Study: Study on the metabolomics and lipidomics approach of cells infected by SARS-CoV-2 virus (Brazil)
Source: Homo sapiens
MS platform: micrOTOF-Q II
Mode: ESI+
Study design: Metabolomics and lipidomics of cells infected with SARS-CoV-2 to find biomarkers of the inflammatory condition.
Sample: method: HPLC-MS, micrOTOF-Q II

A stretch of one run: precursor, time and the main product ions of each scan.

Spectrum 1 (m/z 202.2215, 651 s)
92.0482   43
94.0592   33
96.9320   37
98.0908   48
100.1070   590
101.1133   67
142.1557   999
143.1737   43
146.1529   115
151.0731   43
184.1939   33

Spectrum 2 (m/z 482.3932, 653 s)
104.1092   195
105.0739   127
133.0847   192
135.9830   62
283.0520   59
283.1780   999
283.9690   77
284.1848   183
292.2278   71
305.0860   88
307.1378   121
331.0576   80
338.2801   97
340.2586   68
341.3120   144
342.3000   91
356.0745   106
367.1323   82
397.3157   97
445.3110   106
465.3800   280
480.5490   156

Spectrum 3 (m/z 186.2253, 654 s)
112.1223   78
130.1564   999
131.1582   202

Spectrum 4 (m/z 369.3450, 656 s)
96.0822   365
105.0651   999
107.0782   738
108.0836   782
109.0975   321
111.1102   443
116.0763   400
117.0689   304
119.0790   538
123.1555   365
147.1047   347
148.1164   356
149.1338   304
243.2012   347
257.1475   382
265.9831   400
273.2479   564
280.1997   304
282.2479   321
322.9290   374
323.9913   825
367.3305   478

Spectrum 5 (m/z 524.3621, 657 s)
91.0655   181
98.9763   210
104.1047   505
124.9989   402
133.0817   171
264.3154   174
281.9966   171
283.1859   160
327.2004   451
337.2742   192
341.2808   146
345.0641   135
346.0167   174
353.3235   160
387.2462   217
388.1352   171
454.3613   139
491.3649   192
495.8389   146
506.3534   231
522.3230   334
522.5926   999

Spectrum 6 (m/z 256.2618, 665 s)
99.0480   24
102.0883   91
113.0535   126
151.1150   112
168.8145   16
211.8076   121
250.2975   13
250.8045   29
256.2645   999

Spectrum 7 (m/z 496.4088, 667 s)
104.0602   47
105.0313   42
107.0813   56
125.0012   80
127.0438   48
133.0892   73
135.0880   58
239.1463   35
283.1726   999
284.1642   87
297.3208   38
313.2730   45
334.2920   40
343.2726   36
376.4024   47
439.3143   56
455.3711   86
457.3139   93
457.4751   50
478.4801   50
480.3129   47
494.5678   422

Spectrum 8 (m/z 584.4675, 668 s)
93.0114   63
102.0801   91
133.0819   97
147.1111   93
265.2446   102
283.1757   82
284.1511   67
304.2679   138
327.1978   123
329.3240   76
339.2812   87
352.1602   61
368.3568   63
371.2324   999
372.2419   158
373.2353   138
389.2908   65
410.3138   76
439.4109   82
525.3779   76
577.5347   119
582.4877   84

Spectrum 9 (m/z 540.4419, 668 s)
101.0661   44
104.0993   42
119.1028   42
121.1007   43
131.1003   51
164.0896   39
285.0287   42
290.2905   47
295.2225   46
327.2017   999
329.3103   39
369.2847   46
390.2799   85
487.4090   41
497.2302   51
502.3880   55
503.4239   46
523.4523   40
537.4018   76
538.3942   235
538.6057   47
540.4477   100

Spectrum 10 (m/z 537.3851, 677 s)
116.0702   23
264.3304   24
283.0249   20
283.1764   25
327.2092   94
345.2659   23
369.1942   22
369.3710   25
378.3394   21
392.2721   22
397.2864   36
403.2730   24
417.1808   27
457.4016   25
499.4773   26
501.3903   26
504.1320   22
505.3111   21
505.4528   22
519.5424   26
535.4006   32
537.3931   999

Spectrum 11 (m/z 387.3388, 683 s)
95.0824   612
101.0537   785
107.0830   979
111.0387   418
112.1277   459
119.0743   377
121.0902   734
125.1231   408
127.0693   418
129.0476   744
130.0560   489
135.1094   347
245.2238   550
263.2321   999
281.2512   703
282.2516   428
299.2566   805
307.2579   408
325.8309   387
345.9861   438
371.2223   622
385.3533   530

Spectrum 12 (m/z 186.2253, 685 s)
76.9643   32
115.0434   119
128.1424   228
130.1567   999

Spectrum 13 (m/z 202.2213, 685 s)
98.0913   28
100.1064   602
101.1134   63
115.0788   27
142.1612   999
143.1645   104
146.1544   51
147.1585   48
167.1251   30

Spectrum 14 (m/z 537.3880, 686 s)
101.0721   18
107.0804   14
115.0200   16
247.7551   17
277.1980   17
283.2611   21
293.1935   16
296.2118   14
302.9749   13
327.2041   71
331.1981   21
397.3065   23
401.9460   17
405.2803   13
477.2094   16
479.3217   18
486.4117   14
497.2773   30
518.3580   18
522.4063   14
535.3456   16
537.3931   999

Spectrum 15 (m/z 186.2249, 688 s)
128.1336   98
130.1566   999
131.1591   307
134.9492   24
186.2240   188

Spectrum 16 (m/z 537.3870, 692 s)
93.0612   24
109.0871   28
269.1344   20
283.1744   22
283.2632   87
284.2607   30
284.3502   17
293.7807   24
298.3572   25
313.3686   15
327.2104   30
410.3480   20
419.3023   20
474.3689   18
479.3622   16
497.2622   29
520.4799   30
521.3870   17
534.4533   15
535.2491   18
535.4392   16
537.3924   999

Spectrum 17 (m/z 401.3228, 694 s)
91.0496   161
105.0653   291
113.0859   146
117.0621   135
142.1636   186
275.2044   206
277.2039   602
278.2073   331
281.0751   135
295.2226   999
296.2290   321
299.2548   642
301.9966   196
342.2184   120
345.2670   181
347.3052   236
365.2968   863
366.3099   251
382.2625   196
385.1976   156
399.2098   246
399.3017   181

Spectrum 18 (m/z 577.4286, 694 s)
114.0105   368
115.0739   486
175.0670   347
292.2110   361
299.0299   576
330.0549   305
331.2352   333
343.0285   354
347.0415   312
359.1895   298
367.3201   298
374.0321   999
383.3054   756
384.3049   514
385.3104   333
393.2619   396
405.2960   617
406.2860   819
418.0221   402
476.1389   333
543.4802   361
575.2157   333

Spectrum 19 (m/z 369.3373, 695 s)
103.0452   410
105.0746   461
119.0898   512
120.0799   397
130.0772   538
131.0743   563
135.1144   512
178.1135   678
257.2934   423
264.9754   614
280.0339   487
280.2025   397
281.2319   371
300.2581   358
315.2299   295
323.9990   807
324.9916   500
327.2136   384
353.2477   230
355.1565   563
366.4168   461
367.2422   999

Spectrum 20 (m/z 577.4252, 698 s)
99.0772   333
132.0817   290
215.1179   262
315.0381   453
318.1671   375
320.7636   276
330.0412   808
374.0444   999
376.0284   546
377.0648   418
377.2225   262
391.1831   298
405.2968   517
406.3056   510
407.2109   290
418.0218   475
425.2907   305
440.2840   326
465.2755   326
517.2234   411
561.4567   425
575.2410   765

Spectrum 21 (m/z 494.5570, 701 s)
103.0335   30
217.9688   21
270.3169   45
271.3090   15
272.1501   22
278.2346   22
283.1668   54
283.3488   35
284.1778   25
284.2555   29
345.9928   31
406.2919   20
410.3257   16
413.3168   18
442.9991   26
445.3948   15
455.2328   17
459.2122   21
475.3043   20
478.3278   16
492.2681   35
494.5635   999

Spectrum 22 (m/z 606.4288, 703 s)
133.0828   529
251.1989   250
264.2518   240
279.1709   215
309.2794   999
313.2710   230
324.0014   240
339.2692   385
395.2561   529
407.3375   205
465.3412   335
467.3720   664
468.3785   275
475.2868   285
476.2266   205
511.3258   215
526.3373   200
541.3678   210
573.4284   375
591.3257   305
592.5975   200
603.3829   260

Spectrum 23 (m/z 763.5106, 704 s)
95.0767   52
101.0670   999
102.1223   55
117.0619   31
299.0468   37
310.1298   45
389.9677   34
393.2794   40
416.2177   43
436.2720   40
452.5100   33
465.5665   26
467.3496   27
619.4900   26
623.5004   333
624.5132   47
625.5151   142
626.5301   76
760.8408   76
761.4499   37
761.5589   36
761.8883   55

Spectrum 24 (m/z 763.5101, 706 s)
100.1245   31
101.0692   999
102.1186   163
107.0988   34
153.9045   33
203.0091   36
239.0420   31
285.3248   31
299.0422   36
301.0515   42
359.0383   37
398.3812   32
465.3508   38
467.4370   37
594.5861   34
606.8683   41
623.5037   240
624.5103   65
625.5083   94
626.5150   51
761.8497   65
763.5037   48

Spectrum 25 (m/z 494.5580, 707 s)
101.0771   24
119.0836   24
255.9589   26
270.2982   54
283.1759   91
285.1356   32
315.1957   31
317.2430   15
327.1768   35
331.2436   15
335.0815   26
336.3310   20
365.2790   34
392.8589   29
419.2217   26
421.0351   26
443.3796   38
471.9514   12
479.3824   43
491.5293   14
491.7724   11
494.5630   999

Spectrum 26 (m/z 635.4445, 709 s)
109.1218   346
117.0941   338
118.0995   338
119.0920   338
278.2730   608
279.1782   743
284.7131   406
319.2122   466
342.7671   428
358.0683   346
372.1222   368
395.2668   616
417.2471   338
424.3405   338
430.2979   406
435.3001   706
493.3771   579
526.3611   736
544.7985   360
615.3690   360
618.6155   488
633.4461   999

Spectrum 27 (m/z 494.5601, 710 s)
101.0733   29
105.0803   30
270.3154   49
283.1692   113
291.0857   24
321.1833   31
333.2748   21
357.3566   32
361.1029   24
407.2881   21
409.3329   21
419.2093   29
422.2449   28
430.3331   25
437.5130   27
449.3047   26
457.3246   25
480.4062   18
490.3130   18
492.3706   38
492.5384   18
494.5642   999

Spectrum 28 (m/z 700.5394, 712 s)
117.0730   103
124.9998   364
184.0726   216
284.7694   103
286.0055   92
299.0636   189
300.0647   110
313.3058   112
355.0661   162
371.0988   139
415.2414   112
429.1012   155
459.3032   227
503.3050   330
504.3415   96
507.4153   151
526.3630   99
547.3802   92
639.4719   115
683.5269   999
684.5198   710
685.5873   108

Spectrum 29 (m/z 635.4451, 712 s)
87.0353   553
103.0327   521
266.2756   531
291.2030   999
308.2945   712
320.2635   489
343.3278   563
355.2480   521
372.7447   723
407.2954   500
417.2433   851
418.2351   500
435.2941   755
469.3193   882
476.3338   510
493.3362   776
510.3608   542
533.3533   510
586.4166   680
587.4150   510
618.6196   914
633.4754   776

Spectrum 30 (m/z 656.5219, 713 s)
101.0527   45
134.0837   50
285.2685   53
304.2043   50
309.1959   94
313.3156   108
327.1949   75
357.3310   54
371.2075   43
415.2418   112
447.2932   45
459.2828   264
463.3861   49
572.3649   47
595.3995   54
637.3438   72
639.4993   593
640.5085   257
641.4864   75
642.4821   52
653.3956   60
656.5237   999

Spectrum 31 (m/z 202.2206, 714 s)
98.0926   55
100.1076   892
101.1053   54
128.1462   34
129.1477   52
130.0624   22
137.1266   22
142.1573   999
143.1609   207

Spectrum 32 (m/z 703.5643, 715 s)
124.9983   44
126.0068   24
134.0871   26
184.0746   80
281.0254   28
355.0737   27
359.0319   29
371.1039   23
415.2556   31
424.3074   27
431.0916   28
503.3013   83
504.3206   46
513.3462   27
663.4483   72
683.5342   30
684.5344   65
685.5297   59
700.5473   79
701.4105   116
701.5490   234
703.5705   999

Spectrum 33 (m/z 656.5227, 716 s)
104.1014   51
261.1429   56
293.2266   57
327.1778   62
353.2077   72
357.3300   140
365.3165   56
415.2466   146
417.2585   78
441.2725   56
459.2900   320
460.2857   114
470.3348   58
477.3598   54
518.3287   61
596.4807   68
628.7028   55
639.5090   999
640.5097   135
641.4741   60
654.4283   60
656.5233   983

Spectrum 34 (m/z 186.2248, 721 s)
128.1413   165
130.1569   999
130.5531   70
131.2033   125

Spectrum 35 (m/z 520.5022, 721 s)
124.9954   572
133.0859   561
147.0454   449
270.3085   617
280.2557   460
283.1757   471
298.3458   775
311.3005   438
332.0003   370
346.1998   415
351.3513   382
357.2152   438
367.8064   494
383.1970   584
475.2530   550
491.4357   572
502.5031   471
503.2878   999
504.2866   415
518.2401   415
518.3660   516
520.4968   775

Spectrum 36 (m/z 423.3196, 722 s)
72.0586   6
127.1071   23
130.0091   19
239.2255   21
263.8098   9
297.2181   14
321.1781   19
365.1874   47
381.1655   13
405.1623   7
408.1852   26
408.3463   24
409.2841   18
413.0540   5
420.9559   10
421.2888   28
421.4697   15
423.3193   999

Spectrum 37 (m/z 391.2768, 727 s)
94.9480   28
105.0641   135
111.0363   187
120.9645   114
121.0344   297
122.0262   135
129.0527   287
148.9377   80
149.0200   999
150.0337   159
154.1373   59
272.8880   104
281.1775   69

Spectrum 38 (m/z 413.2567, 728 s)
116.0618   999
118.0370   333
301.1395   957
302.1247   416

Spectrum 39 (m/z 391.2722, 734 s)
94.0306   49
101.0770   53
112.0443   80
121.0225   322
129.0749   45
130.0398   27
148.8373   21
149.0242   999
150.0228   114
167.0385   46
214.8742   30
250.8082   24

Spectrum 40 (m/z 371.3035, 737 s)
111.0411   999
119.9945   87
129.0542   521
368.0667   72

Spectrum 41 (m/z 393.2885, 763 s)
121.0315   82
122.0268   49
149.0266   152
150.0155   22
281.1747   21
393.2924   999

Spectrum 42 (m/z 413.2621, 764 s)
300.8582   11
301.1422   202
301.8589   8
302.1398   28
303.2604   18
358.3696   7
373.1603   19
394.9605   13
411.1055   6
413.2615   999

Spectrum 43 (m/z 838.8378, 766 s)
158.9604   92
201.2496   40
295.9391   52
362.9289   140
422.3171   46
430.4527   23
430.9121   999
431.9107   387
432.0186   80
432.2639   21
432.9081   124
437.7742   38
438.6906   23
472.9197   52
566.8954   128
568.8958   67
569.2892   82
571.3216   69
707.4875   33

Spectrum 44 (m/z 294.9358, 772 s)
158.9633   999
263.3085   38
267.2623   27

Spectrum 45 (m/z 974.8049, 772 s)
158.9655   37
294.9524   85
362.9191   27
364.9180   27
430.9105   999
431.9139   129
432.9080   89
433.9185   36
530.9856   32
566.8831   105
567.8882   38
675.9085   37
702.8661   69
704.8611   36

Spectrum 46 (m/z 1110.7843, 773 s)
158.9627   110
294.9379   63
430.9134   999
431.9159   71
566.8887   290
702.8593   228
703.8516   30
838.8339   475
839.8407   77
974.8253   50

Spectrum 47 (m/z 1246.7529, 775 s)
158.9641   99
294.9306   58
430.9137   999
431.9147   97
566.8914   48
702.8664   361
703.8647   33
838.8339   259
839.8340   23
974.8152   559
975.8054   53
976.8128   25
1110.7804   85
1246.7646   41

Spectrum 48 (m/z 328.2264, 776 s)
98.0935   353
99.0920   42
100.0113   29
310.2262   63
328.2278   999

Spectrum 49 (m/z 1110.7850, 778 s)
158.9630   140
294.9395   68
430.9133   999
431.9251   65
432.9128   20
566.8887   250
702.8683   296
703.8421   28
838.8370   437
839.8450   67
840.8375   29
974.8160   42

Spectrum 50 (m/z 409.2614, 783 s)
199.0940   243
329.7617   432
351.1325   999
370.2851   648
407.4765   270

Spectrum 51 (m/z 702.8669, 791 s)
158.9637   122
294.9370   93
430.9135   999
431.9137   104

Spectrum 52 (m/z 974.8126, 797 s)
158.9627   50
430.9131   999
431.9142   220
432.9147   59
566.8873   22
567.9013   23
702.8544   82
703.8599   105
838.8546   21
839.8335   24

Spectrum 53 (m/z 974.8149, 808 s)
158.9618   34
430.9135   999
431.9148   212
432.9197   103
566.8774   78
702.8518   62
703.8724   27

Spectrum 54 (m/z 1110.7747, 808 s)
158.9638   109
294.9329   27
430.9118   999
431.9117   71
566.8876   335
567.8834   27
702.8632   238
703.8706   30
838.8395   494
839.8367   62
840.8544   25
974.8203   53

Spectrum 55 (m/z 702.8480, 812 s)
158.9639   128
294.9382   84
430.9143   999
431.9129   110

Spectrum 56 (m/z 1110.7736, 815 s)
158.9619   68
294.9360   52
430.9142   999
431.9178   74
432.9057   27
566.8871   322
567.8939   33
702.8643   224
703.8744   20
838.8409   512
839.8414   57

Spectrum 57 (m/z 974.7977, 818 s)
158.9576   49
159.9628   25
430.9110   999
431.9191   243
432.0724   24
432.9141   34
566.9073   55
702.8620   124
703.8670   28
838.8141   23

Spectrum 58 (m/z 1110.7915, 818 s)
158.9639   166
294.9384   43
430.9142   999
431.9189   46
432.9069   24
566.8903   345
567.8884   38
702.8638   311
703.8572   54
838.8353   524
839.8447   63
840.8497   25
974.8121   45

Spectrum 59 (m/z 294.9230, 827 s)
54.0619   34
158.9624   999
176.9728   112
275.1701   46

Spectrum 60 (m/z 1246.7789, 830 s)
158.9601   101
294.9435   84
430.9141   999
431.9101   89
566.8822   52
702.8651   334
703.8666   56
838.8421   317
839.7962   23
840.8378   37
974.8186   512
975.8278   72
976.8347   20
1110.7990   89
